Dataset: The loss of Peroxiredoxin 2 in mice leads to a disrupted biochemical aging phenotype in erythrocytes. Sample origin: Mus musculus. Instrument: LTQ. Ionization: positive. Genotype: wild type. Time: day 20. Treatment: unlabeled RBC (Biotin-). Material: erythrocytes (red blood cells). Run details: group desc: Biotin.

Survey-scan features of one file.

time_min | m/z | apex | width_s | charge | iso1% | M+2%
6.19 | 476.7 | 1.6e4 | 2 | - | - | -
6.19 | 878.4 | 1.6e4 | 13 | - | - | -
6.19 | 502.0 | 1.3e4 | 6 | - | - | -
6.19 | 512.8 | 1.2e4 | 4 | - | - | -
6.19 | 807.6 | 7.7e4 | 7 | - | - | -
6.19 | 282.5 | 3.3e4 | 6 | - | - | -
6.19 | 834.2 | 2.8e4 | 3 | - | - | -
6.19 | 791.5 | 2.4e4 | 2 | - | - | -
6.19 | 216.2 | 2.2e4 | 7 | - | - | -
6.19 | 659.3 | 1.9e4 | 5 | - | - | -
6.19 | 357.2 | 1.4e4 | 13 | - | - | -
6.19 | 865.3 | 1.4e4 | 6 | - | - | -
6.19 | 873.8 | 1.3e4 | 2 | - | - | -
6.19 | 310.2 | 1.2e4 | 5 | - | - | -
6.19 | 289.1 | 1.1e4 | 2 | - | - | -
6.19 | 944.4 | 1.0e4 | 5 | - | - | -
6.20 | 812.3 | 6.2e4 | 2 | - | - | -
6.20 | 893.5 | 3.8e4 | 6 | - | - | -
6.20 | 795.4 | 3.3e4 | 2 | - | - | -
6.20 | 549.5 | 3.2e4 | 5 | - | - | -
6.20 | 491.0 | 2.7e4 | 2 | - | - | -
6.20 | 270.3 | 2.2e4 | 8 | - | - | -
6.20 | 162.2 | 2.1e4 | 8 | - | - | -
6.20 | 586.5 | 1.7e4 | 5 | - | - | -
6.20 | 730.0 | 1.3e4 | 4 | - | - | -
6.20 | 726.4 | 1.3e4 | 3 | - | - | -
6.20 | 518.0 | 1.0e4 | 4 | - | - | -
6.21 | 872.5 | 2.8e4 | 6 | - | - | -
6.21 | 758.5 | 2.7e4 | 6 | - | - | -
6.21 | 488.8 | 2.5e4 | 3 | - | - | -
6.21 | 480.1 | 2.3e4 | 5 | - | - | -
6.21 | 840.2 | 2.0e4 | 3 | - | - | -
6.21 | 531.2 | 1.8e4 | 7 | - | - | -
6.21 | 553.2 | 1.6e4 | 3 | - | - | -
6.21 | 776.1 | 1.6e4 | 3 | - | - | -
6.21 | 665.8 | 1.5e4 | 4 | - | - | -
6.21 | 272.6 | 1.5e4 | 3 | - | - | -
6.21 | 591.4 | 1.3e4 | 12 | - | - | -
6.21 | 581.0 | 1.1e4 | 5 | - | - | -
6.21 | 326.4 | 4.0e4 | 11 | - | - | -
